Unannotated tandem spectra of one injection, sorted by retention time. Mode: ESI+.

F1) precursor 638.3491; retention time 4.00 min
{"mzs": [89.0601, 133.0851, 137.0945, 171.1031, 191.1112, 215.1281, 339.1923, 353.2281, 464.2565, 525.2861, 618.3492, 618.8561, 619.3678, 619.8532, 627.3614, 627.8620, 628.3605, 635.3477, 635.8606, 636.3061, 636.3569, 638.3491],
 "intensities": [8, 6, 2, 5, 2, 20, 2, 2, 2, 2, 11, 6, 2, 3, 7, 5, 3, 22, 13, 2, 14, 100]}

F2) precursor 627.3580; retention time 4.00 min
{"mzs": [89.0606, 125.0952, 133.0864, 177.1126, 215.1286, 216.1309, 259.1543, 273.1511, 295.1569, 303.1775, 317.1696, 569.3086, 595.3033, 615.8727, 618.3539, 618.8554, 619.3552, 624.0336, 624.3184, 624.8251, 625.0364, 625.2992],
 "intensities": [45, 16, 21, 24, 100, 11, 12, 8, 8, 16, 8, 8, 8, 15, 39, 19, 10, 39, 17, 14, 12, 10]}

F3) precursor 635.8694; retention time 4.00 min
{"mzs": [89.0600, 97.1029, 121.0745, 133.0897, 184.0738, 189.0420, 215.1286, 216.1288, 259.1550, 309.1784, 323.1726, 345.1915, 525.2935, 530.7950, 615.8736, 618.3500, 618.8599, 619.3691, 624.8729, 627.3591, 627.8605, 633.3464],
 "intensities": [18, 9, 9, 7, 12, 7, 100, 12, 8, 7, 11, 8, 9, 7, 10, 44, 19, 13, 8, 12, 11, 21]}

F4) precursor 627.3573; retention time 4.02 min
{"mzs": [89.0581, 133.0863, 151.0733, 197.1135, 199.1286, 209.0797, 215.1289, 301.1653, 347.2065, 519.3032, 607.3610, 611.3581, 618.3500, 618.8491, 619.3542, 623.0329, 623.8229, 624.0337, 624.3392, 624.4041, 625.0329, 625.3354],
 "intensities": [13, 26, 13, 11, 12, 11, 100, 12, 15, 11, 11, 11, 40, 44, 16, 13, 21, 90, 29, 14, 15, 14]}

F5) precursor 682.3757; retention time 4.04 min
{"mzs": [87.0445, 89.0588, 133.0846, 177.1125, 199.1360, 215.1271, 259.1441, 349.2010, 351.2184, 353.2290, 354.2352, 586.3268, 640.8598, 662.3801, 669.4138, 671.3918, 671.8829, 672.3841, 679.3706, 679.8907, 680.3965, 682.3727],
 "intensities": [3, 7, 5, 4, 3, 15, 4, 3, 3, 13, 3, 3, 2, 9, 3, 4, 4, 2, 27, 25, 18, 100]}

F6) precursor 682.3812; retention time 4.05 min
{"mzs": [89.0586, 133.0840, 177.1133, 215.1288, 216.1424, 221.1385, 259.1534, 303.1768, 337.1936, 353.2300, 453.2667, 537.2866, 640.3749, 662.3821, 662.8690, 671.3981, 671.8850, 673.3943, 679.3777, 679.8958, 680.3817, 682.3769],
 "intensities": [22, 22, 9, 51, 5, 5, 9, 5, 5, 30, 5, 5, 5, 9, 5, 6, 10, 6, 51, 32, 42, 100]}

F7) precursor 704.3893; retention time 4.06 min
{"mzs": [89.0582, 133.0883, 215.1308, 216.1319, 229.1498, 239.1669, 259.1552, 365.2271, 375.1665, 399.1771, 508.2791, 525.2492, 537.2898, 563.3122, 684.3944, 693.3912, 694.3989, 701.3706, 701.8962, 702.3697, 702.4116, 704.3893],
 "intensities": [3, 3, 11, 5, 5, 5, 4, 4, 3, 3, 5, 4, 4, 3, 9, 12, 4, 12, 17, 10, 18, 100]}

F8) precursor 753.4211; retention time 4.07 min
{"mzs": [151.0714, 165.0584, 184.0715, 201.1231, 221.1156, 230.1470, 264.0425, 319.0965, 337.1594, 347.1265, 353.2322, 369.1961, 433.2224, 539.9527, 552.6829, 709.3824, 742.3801, 747.3814, 749.4091, 750.4009, 751.4078, 753.4251],
 "intensities": [7, 6, 22, 8, 7, 6, 6, 6, 6, 5, 6, 6, 10, 7, 6, 5, 9, 6, 6, 13, 31, 100]}

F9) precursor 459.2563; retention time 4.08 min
{"mzs": [85.0618, 89.0584, 143.0886, 149.1311, 155.1072, 159.1172, 167.1009, 184.0712, 199.1350, 215.1271, 217.0859, 227.1305, 265.1175, 269.1383, 291.1906, 401.1944, 416.2598, 425.2679, 443.2523, 457.2137, 457.2401, 459.2539],
 "intensities": [3, 6, 3, 2, 2, 2, 3, 2, 3, 3, 2, 4, 3, 3, 3, 2, 2, 4, 4, 5, 5, 100]}

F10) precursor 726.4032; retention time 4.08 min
{"mzs": [87.0440, 89.0584, 123.0482, 125.0914, 177.1145, 181.0700, 184.0718, 209.1411, 215.1260, 216.1284, 235.0935, 259.1521, 545.2099, 561.3221, 606.3303, 614.3359, 706.9194, 715.4141, 723.3963, 723.9131, 724.4186, 726.3998],
 "intensities": [14, 15, 11, 10, 14, 8, 18, 8, 40, 10, 9, 8, 11, 9, 13, 11, 8, 14, 37, 68, 39, 100]}

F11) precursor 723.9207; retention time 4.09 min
{"mzs": [89.0601, 125.0974, 141.0903, 184.0727, 215.1250, 235.0643, 235.1149, 246.0901, 349.2019, 415.2115, 418.2233, 481.2653, 510.2824, 711.3079, 712.4048, 717.4185, 721.3312, 721.4045, 722.3248, 722.3659, 722.4043, 723.9185],
 "intensities": [22, 17, 14, 46, 43, 13, 16, 14, 19, 20, 16, 14, 13, 14, 14, 14, 26, 100, 25, 25, 40, 32]}

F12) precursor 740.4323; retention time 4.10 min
{"mzs": [133.0846, 184.0734, 185.0568, 185.0760, 215.1300, 375.1941, 389.2016, 729.4251, 736.4565, 737.3582, 737.3898, 738.3948, 738.7563, 738.9155, 740.4329],
 "intensities": [4, 100, 6, 8, 6, 4, 4, 4, 4, 4, 7, 11, 4, 4, 45]}

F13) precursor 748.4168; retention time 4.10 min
{"mzs": [89.0576, 133.0851, 184.0723, 187.0699, 219.1288, 237.0689, 365.1488, 365.2033, 401.2035, 423.2321, 445.2125, 602.6423, 620.3300, 713.8639, 728.4068, 737.8743, 745.3168, 745.3855, 745.9200, 746.3543, 746.4429, 748.4101],
 "intensities": [27, 19, 15, 16, 17, 15, 14, 14, 16, 27, 13, 14, 13, 17, 13, 14, 14, 34, 43, 19, 46, 100]}

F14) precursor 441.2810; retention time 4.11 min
{"mzs": [81.0698, 83.0870, 89.0571, 103.0802, 121.0668, 127.0701, 165.0868, 223.1254, 258.1944, 291.1664, 352.1418, 386.6952, 389.2143, 401.3091, 405.1786, 408.2367, 421.2603, 423.2649, 425.2177, 439.1992, 439.2374, 441.2804],
 "intensities": [3, 4, 4, 3, 3, 3, 4, 3, 4, 3, 4, 3, 3, 3, 3, 3, 3, 3, 3, 6, 9, 100]}

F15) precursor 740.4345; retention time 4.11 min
{"mzs": [133.0795, 184.0733, 185.0781, 186.0750, 189.0431, 199.1324, 215.9827, 219.0605, 273.1588, 315.0609, 387.1399, 409.2237, 693.3878, 701.4223, 722.3930, 737.4358, 738.4014, 738.8562, 740.4362],
 "intensities": [4, 100, 15, 4, 6, 10, 5, 4, 5, 5, 5, 4, 4, 5, 5, 9, 5, 5, 42]}

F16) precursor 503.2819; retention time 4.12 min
{"mzs": [87.0434, 89.0596, 133.0845, 177.1067, 179.1055, 187.1349, 199.1312, 203.1270, 207.0537, 217.1501, 239.1115, 293.1292, 299.1437, 305.1490, 449.2329, 465.2854, 467.2989, 497.8013, 500.2973, 501.2605, 501.2972, 503.2828],
 "intensities": [4, 4, 3, 4, 4, 5, 7, 3, 4, 5, 4, 4, 5, 3, 4, 4, 3, 4, 4, 5, 5, 100]}

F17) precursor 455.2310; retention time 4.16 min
{"mzs": [84.0517, 123.0431, 123.1143, 137.0598, 154.0833, 156.0075, 161.1020, 161.1379, 207.1009, 209.1527, 210.1327, 211.0959, 233.1568, 267.1520, 348.2167, 352.2111, 411.3083, 421.2463, 452.2730, 453.1981, 453.2483, 455.2245],
 "intensities": [5, 15, 7, 6, 5, 5, 7, 7, 6, 7, 5, 12, 6, 6, 5, 6, 5, 7, 5, 7, 11, 100]}

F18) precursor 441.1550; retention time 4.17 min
{"mzs": [130.0163, 135.1182, 139.1113, 151.0793, 156.0107, 268.1209, 278.0919, 285.0186, 287.0180, 307.0966, 322.1155, 334.1222, 352.1310, 393.1291, 411.1432, 423.1229, 424.1264, 425.1190, 438.2912, 439.2237, 439.2700, 441.1548],
 "intensities": [14, 13, 51, 27, 32, 28, 13, 100, 48, 14, 18, 19, 69, 14, 21, 67, 18, 46, 14, 25, 20, 22]}

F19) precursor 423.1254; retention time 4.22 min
{"mzs": [83.0512, 131.0465, 139.1107, 140.1153, 143.1095, 177.0926, 195.1362, 217.1284, 221.1791, 227.1365, 235.1207, 268.1166, 269.1299, 285.0225, 287.0231, 381.8234, 388.2554, 405.2231, 406.2579, 412.7421, 421.2423, 423.1273],
 "intensities": [15, 7, 53, 16, 10, 7, 7, 7, 8, 8, 8, 11, 9, 100, 18, 9, 8, 7, 7, 7, 20, 55]}

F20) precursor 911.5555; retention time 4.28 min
{"mzs": [133.0838, 153.0946, 189.1185, 215.1349, 229.1427, 239.1693, 245.0681, 277.0974, 315.1981, 369.1894, 468.1732, 497.2429, 532.3000, 581.3083, 697.2556, 713.2285, 907.4708, 907.5422, 907.6066, 909.4782, 909.5344, 911.5566],
 "intensities": [4, 3, 2, 2, 2, 3, 2, 3, 2, 3, 3, 2, 3, 2, 2, 2, 3, 3, 5, 5, 3, 100]}

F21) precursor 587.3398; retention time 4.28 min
{"mzs": [89.0586, 133.0839, 155.1038, 171.1043, 177.1131, 199.1297, 201.1125, 209.1174, 275.1114, 321.2465, 429.2123, 469.2402, 546.3060, 553.2833, 553.3273, 569.3442, 578.3347, 579.3062, 584.3191, 585.3127, 585.4012, 587.3384],
 "intensities": [10, 12, 8, 9, 7, 9, 8, 7, 10, 7, 8, 11, 6, 8, 8, 14, 8, 8, 20, 36, 7, 100]}

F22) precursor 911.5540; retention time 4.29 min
{"mzs": [199.0932, 199.1335, 215.1298, 239.1606, 275.1413, 322.2451, 355.1219, 392.4645, 467.2228, 471.2083, 511.2525, 521.2827, 533.2444, 556.2088, 681.3557, 907.0043, 907.5014, 908.5252, 908.5726, 909.4984, 909.5466, 911.5571],
 "intensities": [3, 3, 3, 3, 2, 3, 3, 2, 3, 3, 4, 3, 3, 2, 3, 4, 4, 3, 5, 7, 8, 100]}

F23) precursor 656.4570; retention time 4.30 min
{"mzs": [89.0596, 121.0639, 133.0872, 155.1088, 199.1334, 201.1108, 215.1302, 221.1539, 233.0659, 239.1647, 285.0209, 321.2430, 463.2925, 503.3213, 593.6947, 603.4033, 653.3742, 654.3375, 654.3810, 654.4273, 654.8491, 656.4513],
 "intensities": [57, 27, 51, 24, 46, 25, 61, 21, 38, 90, 21, 34, 23, 63, 22, 59, 54, 36, 27, 24, 33, 100]}

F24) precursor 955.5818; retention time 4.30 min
{"mzs": [133.0815, 183.0536, 193.1204, 263.1072, 271.0891, 377.2314, 449.2366, 450.2523, 513.2128, 589.7762, 593.3136, 625.3314, 891.4843, 951.5519, 951.6431, 952.2847, 952.4796, 952.5555, 952.6215, 953.4993, 953.5793, 955.5804],
 "intensities": [2, 2, 2, 2, 2, 2, 2, 2, 2, 2, 2, 2, 2, 4, 4, 2, 3, 5, 2, 3, 4, 100]}

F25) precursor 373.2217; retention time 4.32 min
{"mzs": [107.0869, 151.0794, 151.1130, 153.0872, 163.0721, 163.1105, 170.0761, 210.1595, 215.1261, 217.1532, 227.9291, 229.1469, 267.0856, 296.1470, 337.2199, 353.2235, 354.2275, 355.2376, 363.1756, 371.1881, 371.2438, 373.2198],
 "intensities": [5, 5, 6, 5, 5, 6, 5, 5, 5, 6, 5, 6, 5, 5, 6, 12, 5, 8, 5, 10, 13, 100]}

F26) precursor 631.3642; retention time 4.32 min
{"mzs": [133.0855, 155.0885, 207.1445, 249.0775, 291.1568, 309.1735, 319.1327, 319.1961, 351.2068, 421.1365, 475.2572, 513.2709, 541.3049, 590.3259, 611.3580, 612.8329, 613.3506, 628.3268, 628.3561, 629.3297, 629.8391, 631.3680],
 "intensities": [17, 9, 9, 9, 15, 9, 11, 9, 11, 10, 16, 10, 11, 9, 9, 9, 14, 21, 24, 21, 9, 100]}

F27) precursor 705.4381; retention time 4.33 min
{"mzs": [123.0837, 133.0854, 149.0947, 157.1230, 177.1131, 184.0739, 215.1268, 223.1122, 230.0697, 239.1624, 321.2475, 339.2539, 343.1705, 549.3442, 587.3266, 702.3987, 702.8720, 703.3331, 703.3749, 703.4136, 703.8860, 705.4409],
 "intensities": [2, 2, 2, 2, 4, 2, 3, 2, 2, 2, 2, 2, 2, 2, 3, 3, 2, 3, 5, 4, 3, 100]}

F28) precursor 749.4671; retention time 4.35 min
{"mzs": [89.0586, 183.1028, 184.0736, 201.1669, 215.1306, 239.1610, 269.2019, 351.2136, 365.1651, 414.1079, 419.2220, 420.2202, 574.8254, 739.4041, 746.4279, 746.5116, 746.9649, 747.3455, 747.4007, 747.4437, 747.9192, 749.4648],
 "intensities": [5, 3, 4, 3, 3, 4, 3, 3, 3, 3, 4, 4, 3, 3, 4, 5, 3, 4, 6, 11, 3, 100]}

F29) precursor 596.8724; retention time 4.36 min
{"mzs": [89.0604, 133.0862, 143.1100, 145.0849, 155.1059, 187.1335, 197.1148, 199.1320, 215.1271, 239.1604, 275.1107, 277.2114, 297.1020, 321.2483, 339.2577, 508.2908, 568.2925, 570.8530, 578.3296, 594.3662, 595.3140, 595.3531],
 "intensities": [42, 41, 40, 35, 52, 37, 46, 100, 63, 56, 35, 67, 40, 35, 36, 52, 36, 37, 39, 44, 67, 97]}

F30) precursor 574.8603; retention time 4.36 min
{"mzs": [95.0504, 133.0869, 151.0744, 153.0876, 184.0780, 195.1393, 199.1324, 215.1295, 221.1404, 227.1680, 239.1632, 251.0822, 277.2150, 321.2424, 339.2506, 517.2758, 548.3367, 555.3362, 571.3227, 572.3445, 573.3009, 573.3602],
 "intensities": [27, 47, 28, 24, 24, 26, 85, 70, 24, 24, 100, 30, 61, 30, 34, 32, 32, 31, 25, 26, 77, 49]}

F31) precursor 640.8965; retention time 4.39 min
{"mzs": [89.0584, 177.1146, 199.1351, 200.1326, 215.1298, 223.1669, 233.0704, 239.1640, 277.2197, 291.1574, 321.2625, 322.2427, 369.1855, 544.8290, 564.3380, 581.3169, 614.3741, 631.3639, 637.4078, 638.3661, 639.3332, 639.3656],
 "intensities": [100, 51, 87, 31, 46, 39, 37, 48, 26, 26, 25, 30, 30, 28, 29, 26, 44, 24, 31, 24, 38, 30]}

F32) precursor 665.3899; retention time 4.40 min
{"mzs": [89.0582, 133.0846, 147.1156, 199.1333, 215.1333, 239.1665, 275.2025, 293.1865, 321.2445, 450.2379, 566.3297, 566.8411, 574.3214, 586.3488, 586.4026, 586.8400, 662.2561, 662.3765, 662.8837, 663.2958, 663.3922, 665.3886],
 "intensities": [7, 8, 5, 7, 4, 10, 5, 5, 8, 4, 6, 7, 4, 9, 4, 8, 5, 40, 37, 4, 23, 100]}

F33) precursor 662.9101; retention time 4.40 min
{"mzs": [89.0590, 121.1025, 177.1129, 184.0701, 199.1345, 207.0538, 239.1380, 239.1635, 245.1331, 277.1003, 303.1861, 321.2380, 339.2495, 512.2466, 566.8340, 586.3418, 636.8979, 637.4008, 659.3874, 660.3898, 661.3557, 661.3912],
 "intensities": [88, 25, 31, 31, 55, 25, 30, 66, 27, 41, 27, 81, 27, 24, 26, 28, 30, 31, 34, 27, 100, 86]}

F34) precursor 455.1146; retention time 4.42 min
{"mzs": [130.0173, 156.0095, 157.1221, 175.1491, 213.1138, 273.1391, 278.1342, 282.0985, 283.1020, 285.0213, 286.0263, 287.0166, 300.1116, 326.1063, 341.0230, 383.7161, 439.2343, 439.2794, 442.4196, 452.2759, 453.2448, 455.1188],
 "intensities": [26, 57, 21, 9, 13, 9, 15, 38, 9, 100, 27, 26, 20, 14, 9, 10, 12, 10, 9, 10, 23, 53]}

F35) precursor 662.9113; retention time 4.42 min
{"mzs": [87.0439, 89.0553, 133.0856, 177.1139, 199.1323, 200.1416, 215.0939, 215.1285, 223.1768, 239.1621, 277.2163, 278.2232, 321.2387, 566.8408, 574.8220, 586.3412, 636.3811, 636.8820, 659.3481, 660.3779, 661.3271, 661.3770],
 "intensities": [53, 56, 57, 55, 88, 52, 50, 45, 51, 79, 47, 44, 43, 45, 45, 47, 52, 57, 42, 84, 65, 100]}

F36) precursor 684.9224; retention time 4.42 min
{"mzs": [89.0664, 125.0984, 133.0864, 143.1060, 177.1127, 197.1184, 199.1283, 200.1352, 215.1273, 239.1658, 265.1729, 376.2265, 521.2955, 588.3464, 608.8593, 658.4056, 658.9015, 681.3687, 682.4217, 682.7281, 682.9542, 683.3893],
 "intensities": [49, 64, 75, 47, 87, 53, 65, 56, 100, 97, 45, 50, 48, 69, 56, 69, 53, 99, 69, 58, 54, 73]}

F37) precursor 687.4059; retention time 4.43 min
{"mzs": [133.0844, 177.1161, 199.1325, 215.1285, 239.1647, 277.2135, 321.2381, 322.2488, 588.3427, 608.3619, 613.3377, 649.4058, 658.4085, 658.9037, 667.9208, 669.4296, 680.4117, 684.3979, 684.9105, 685.2607, 685.3852, 687.4016],
 "intensities": [15, 5, 14, 10, 5, 9, 4, 7, 6, 7, 5, 4, 9, 7, 5, 4, 4, 30, 24, 4, 20, 100]}

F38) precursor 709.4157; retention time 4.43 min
{"mzs": [89.0587, 133.0846, 177.1109, 184.0723, 199.1324, 215.1251, 239.1595, 277.2156, 309.1800, 333.2426, 339.2579, 361.1843, 610.3499, 619.3650, 630.3635, 630.8600, 680.4166, 705.3987, 706.4158, 706.9305, 707.4152, 709.4174],
 "intensities": [8, 8, 7, 5, 13, 6, 10, 6, 5, 5, 5, 4, 9, 5, 7, 5, 9, 4, 14, 25, 22, 100]}

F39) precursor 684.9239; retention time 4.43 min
{"mzs": [89.0608, 101.0604, 133.0858, 177.0865, 199.1351, 215.1273, 239.1653, 273.1444, 277.2219, 278.2209, 321.2397, 346.1955, 585.8672, 588.3332, 596.3499, 608.3572, 635.3580, 658.4147, 659.8725, 667.9175, 682.3710, 683.3907],
 "intensities": [91, 50, 77, 46, 95, 54, 57, 46, 76, 59, 88, 47, 46, 46, 50, 92, 48, 58, 52, 51, 78, 100]}

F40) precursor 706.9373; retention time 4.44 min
{"mzs": [93.0706, 133.0866, 143.1060, 177.1143, 183.1337, 184.0738, 195.1383, 199.1341, 239.1658, 259.1487, 283.1793, 293.1694, 322.2412, 371.2303, 607.8860, 627.8974, 680.9207, 703.3530, 703.3945, 703.4500, 704.3721, 705.3597],
 "intensities": [42, 65, 33, 31, 36, 53, 33, 72, 100, 40, 32, 41, 34, 31, 42, 32, 39, 42, 39, 40, 49, 96]}

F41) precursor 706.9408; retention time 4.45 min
{"mzs": [89.0592, 119.0860, 133.0839, 175.1038, 177.1186, 184.0739, 187.1319, 189.1012, 199.1338, 239.1628, 317.1819, 339.2442, 359.2598, 525.2986, 610.3503, 630.8752, 703.3886, 704.3962, 704.4383, 704.8824, 705.3594, 705.4340],
 "intensities": [56, 33, 66, 31, 40, 48, 29, 28, 33, 51, 46, 39, 28, 28, 48, 46, 78, 29, 38, 34, 44, 100]}

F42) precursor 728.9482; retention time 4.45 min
{"mzs": [89.0596, 199.1320, 248.0742, 249.1574, 278.2261, 321.2449, 339.2513, 554.3324, 652.8887, 695.4012, 702.4501, 702.9039, 703.4260, 709.4237, 715.3898, 725.4371, 725.4777, 725.8956, 726.3763, 726.4649, 726.9327, 727.3841],
 "intensities": [48, 94, 46, 54, 48, 60, 65, 91, 47, 54, 55, 49, 65, 55, 61, 100, 58, 67, 55, 58, 49, 93]}

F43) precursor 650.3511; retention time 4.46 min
{"mzs": [89.0594, 133.0826, 171.1008, 175.0998, 199.1317, 201.1103, 215.1289, 216.1294, 245.1399, 347.1941, 413.2194, 552.3112, 561.2952, 630.3505, 633.4025, 641.3768, 647.3425, 647.8495, 648.3586, 648.3788, 648.8443, 650.3530],
 "intensities": [9, 18, 7, 7, 7, 12, 27, 12, 7, 7, 9, 10, 7, 18, 7, 7, 34, 30, 17, 18, 11, 100]}

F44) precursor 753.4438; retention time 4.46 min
{"mzs": [89.0592, 124.9962, 153.0911, 159.1156, 184.0746, 187.1323, 199.1280, 237.1474, 239.1650, 251.0677, 279.1611, 563.3058, 581.3293, 649.3663, 654.3700, 734.4573, 749.4155, 750.4354, 750.9646, 751.3555, 751.4329, 753.4424],
 "intensities": [14, 9, 11, 8, 24, 9, 17, 9, 17, 9, 8, 9, 10, 8, 12, 9, 13, 51, 26, 18, 48, 100]}

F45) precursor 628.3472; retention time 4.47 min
{"mzs": [89.0609, 133.0833, 135.0794, 147.1153, 177.1095, 183.1028, 199.1309, 201.1119, 202.1205, 215.1298, 216.1263, 229.1509, 294.1492, 303.1891, 451.2345, 509.2680, 613.3228, 625.2725, 625.3310, 625.8293, 626.2643, 626.3459],
 "intensities": [26, 25, 19, 18, 23, 27, 20, 45, 20, 100, 17, 16, 22, 23, 17, 18, 19, 34, 77, 58, 22, 63]}

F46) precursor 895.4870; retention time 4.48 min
{"mzs": [133.0835, 151.0682, 185.1467, 187.1120, 215.1263, 217.1604, 289.1738, 307.1612, 365.1518, 395.1758, 465.2675, 479.2771, 487.2609, 624.3411, 891.5369, 892.3903, 892.5244, 893.5054, 893.5724, 893.6252, 893.9544, 895.4860],
 "intensities": [3, 3, 3, 2, 5, 3, 2, 3, 3, 3, 3, 4, 3, 4, 7, 3, 7, 9, 8, 3, 4, 100]}

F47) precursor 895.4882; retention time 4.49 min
{"mzs": [141.0927, 177.0519, 215.1289, 301.0949, 303.1794, 309.1741, 333.2109, 397.1920, 439.2340, 475.2668, 521.2480, 565.3580, 707.3801, 831.4671, 854.1686, 874.5106, 891.5327, 892.4796, 892.5398, 893.4630, 893.5177, 895.4874],
 "intensities": [1, 2, 4, 2, 3, 1, 2, 2, 1, 2, 2, 2, 2, 2, 2, 2, 6, 3, 3, 4, 5, 100]}

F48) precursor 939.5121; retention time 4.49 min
{"mzs": [209.1573, 215.1287, 230.1457, 299.1485, 334.0723, 368.1258, 435.2334, 495.2733, 503.2983, 555.2360, 691.4547, 751.3894, 751.4432, 922.5114, 935.5157, 935.5474, 936.4547, 936.5236, 937.3779, 937.5010, 937.5668, 939.5139],
 "intensities": [2, 12, 2, 2, 2, 2, 2, 2, 2, 2, 2, 2, 2, 2, 3, 3, 2, 2, 2, 3, 5, 100]}

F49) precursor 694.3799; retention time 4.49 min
{"mzs": [134.0743, 137.0972, 177.1086, 184.0724, 195.1009, 201.1122, 201.1340, 215.1293, 245.1337, 253.1416, 267.1620, 285.1774, 289.1698, 290.1758, 630.3694, 675.3544, 691.3712, 691.4066, 691.8835, 692.3405, 692.4016, 694.3726],
 "intensities": [12, 16, 30, 14, 14, 29, 15, 43, 16, 15, 12, 13, 24, 12, 12, 16, 38, 29, 56, 14, 41, 100]}

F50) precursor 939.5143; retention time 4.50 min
{"mzs": [153.1322, 215.1263, 216.1374, 235.1842, 307.1612, 318.1303, 481.2611, 525.1774, 527.2728, 549.3116, 751.4100, 763.3032, 770.0466, 870.3782, 934.5331, 935.5594, 936.4789, 936.5279, 936.5777, 937.4482, 937.5299, 939.5158],
 "intensities": [1, 4, 2, 1, 2, 1, 1, 2, 1, 2, 2, 1, 2, 2, 1, 5, 2, 1, 3, 2, 6, 100]}

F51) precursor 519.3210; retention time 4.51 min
{"mzs": [107.0853, 119.0692, 153.0932, 191.1421, 199.1421, 209.1555, 215.1216, 291.1599, 304.2287, 359.2143, 369.2328, 373.2165, 387.2378, 388.2444, 401.2047, 403.2437, 501.3006, 502.2895, 502.3290, 517.2849, 517.3154, 519.3271],
 "intensities": [13, 12, 15, 12, 12, 16, 24, 11, 13, 12, 16, 12, 21, 19, 11, 16, 32, 11, 13, 40, 67, 100]}

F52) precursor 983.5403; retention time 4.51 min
{"mzs": [162.0710, 177.1094, 184.0721, 197.1168, 199.1310, 207.1434, 209.0857, 215.1306, 216.1287, 250.1307, 259.1426, 302.1701, 303.1789, 304.1743, 569.2515, 731.8980, 979.5287, 979.5825, 980.4825, 980.5825, 981.6080, 983.5418],
 "intensities": [2, 2, 2, 3, 2, 2, 2, 8, 3, 2, 2, 2, 2, 2, 2, 2, 3, 8, 2, 4, 5, 100]}

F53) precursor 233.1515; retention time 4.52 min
{"mzs": [109.1030, 124.0842, 149.0987, 155.1050, 159.1115, 163.0838, 174.1049, 175.0311, 176.0674, 180.0099, 187.0089, 188.1009, 189.0440, 197.1248, 201.1101, 204.0829, 211.1037, 222.0694, 233.1508],
 "intensities": [5, 5, 5, 6, 5, 4, 6, 6, 7, 4, 7, 7, 7, 6, 6, 4, 10, 6, 100]}

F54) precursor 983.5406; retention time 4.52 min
{"mzs": [89.0580, 133.0863, 134.0891, 135.0827, 136.0955, 145.1103, 215.1280, 216.1310, 217.1319, 259.1598, 317.1974, 328.1356, 334.2164, 411.2372, 589.2961, 795.4364, 979.5798, 980.5901, 981.5002, 981.5397, 981.6132, 983.5403],
 "intensities": [2, 1, 1, 2, 1, 1, 5, 2, 1, 1, 2, 1, 1, 1, 2, 2, 6, 4, 2, 2, 2, 100]}

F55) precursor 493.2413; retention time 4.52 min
{"mzs": [89.0584, 97.1053, 117.1153, 119.0851, 123.0783, 125.0940, 139.1108, 143.1068, 150.1100, 171.0995, 179.1062, 189.1258, 197.0969, 243.1175, 249.1108, 303.2022, 475.2470, 490.2479, 490.3034, 491.2679, 491.3094, 493.2444],
 "intensities": [8, 9, 7, 9, 7, 9, 9, 10, 7, 10, 9, 7, 7, 7, 11, 7, 11, 8, 8, 16, 13, 100]}

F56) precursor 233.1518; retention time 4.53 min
{"mzs": [138.1017, 142.0766, 151.1050, 157.0672, 159.0546, 168.0731, 171.1390, 174.0867, 175.0322, 178.0907, 181.1196, 184.0786, 187.1438, 192.0923, 193.0957, 202.0744, 207.0957, 208.0516, 215.1411, 233.1512],
 "intensities": [3, 4, 4, 6, 6, 4, 7, 7, 3, 5, 4, 4, 7, 9, 7, 6, 5, 6, 5, 100]}

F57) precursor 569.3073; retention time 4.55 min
{"mzs": [87.0428, 89.0586, 121.0725, 125.0949, 133.0843, 155.1024, 177.1153, 189.1109, 215.1292, 227.1277, 245.1334, 398.2231, 400.2422, 415.2328, 496.2789, 549.2977, 566.2945, 566.3796, 566.7967, 567.3110, 567.7767, 569.3064],
 "intensities": [5, 10, 5, 9, 9, 5, 6, 7, 38, 7, 5, 5, 5, 8, 5, 9, 20, 13, 12, 23, 7, 100]}

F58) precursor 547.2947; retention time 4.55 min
{"mzs": [89.0620, 121.0708, 125.0961, 133.0854, 163.1108, 171.1030, 187.1161, 189.1113, 215.1263, 216.1322, 259.1560, 303.1819, 335.1892, 403.1084, 485.7877, 527.3024, 544.2822, 544.7731, 545.2899, 545.3250, 545.7737, 547.2910],
 "intensities": [14, 10, 14, 26, 11, 15, 10, 18, 90, 13, 11, 12, 10, 10, 12, 12, 31, 22, 27, 36, 9, 100]}

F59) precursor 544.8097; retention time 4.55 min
{"mzs": [89.0584, 117.0885, 125.0969, 133.0835, 171.1043, 181.1171, 189.1112, 215.1283, 216.1338, 259.1527, 260.1258, 303.1776, 304.1849, 347.2017, 431.2644, 461.2798, 507.3526, 511.3299, 518.2868, 527.2916, 536.7915, 541.3049],
 "intensities": [19, 10, 14, 13, 8, 8, 12, 100, 14, 11, 9, 16, 8, 8, 11, 9, 7, 10, 7, 7, 8, 9]}

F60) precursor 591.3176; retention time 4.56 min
{"mzs": [89.0523, 107.0865, 121.0729, 125.0971, 133.0851, 177.1143, 189.1104, 199.1320, 215.1268, 216.1305, 259.1532, 303.1766, 505.3232, 535.3010, 557.3381, 563.3035, 571.3324, 588.3108, 588.8064, 589.3184, 589.3741, 591.3167],
 "intensities": [3, 3, 5, 9, 4, 4, 7, 4, 56, 6, 4, 4, 4, 3, 3, 3, 6, 18, 8, 19, 7, 100]}

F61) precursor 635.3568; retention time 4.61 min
{"mzs": [97.1013, 121.0750, 125.0954, 133.0840, 134.0895, 155.0940, 171.0995, 177.1132, 189.1153, 197.1190, 199.1309, 215.1269, 216.1335, 245.1379, 259.1537, 303.1817, 391.2375, 435.2656, 615.3387, 632.3279, 632.8502, 633.3368],
 "intensities": [13, 5, 10, 12, 5, 5, 9, 8, 10, 9, 7, 100, 19, 5, 12, 8, 7, 5, 7, 19, 13, 27]}

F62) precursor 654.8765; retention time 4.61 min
{"mzs": [89.0607, 121.0768, 125.0958, 133.0828, 189.1127, 215.1266, 216.1315, 303.1876, 347.2027, 552.3176, 628.8597, 634.8759, 637.3622, 639.3730, 644.3924, 651.2994, 651.3475, 652.3286, 652.3812, 652.8539, 653.3309, 654.8736],
 "intensities": [8, 7, 6, 8, 11, 100, 18, 7, 5, 7, 5, 5, 11, 6, 5, 6, 8, 6, 5, 6, 8, 29]}

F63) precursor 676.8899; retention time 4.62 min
{"mzs": [87.0482, 89.0618, 121.0767, 125.0958, 133.0853, 199.1342, 215.1282, 216.1339, 227.1309, 259.1528, 262.1660, 295.1692, 303.1797, 347.2175, 523.3071, 659.3748, 659.4260, 662.3786, 673.3659, 674.3852, 675.3786, 676.8914],
 "intensities": [6, 10, 7, 22, 24, 16, 100, 13, 7, 8, 6, 9, 8, 6, 7, 14, 9, 6, 7, 11, 17, 32]}
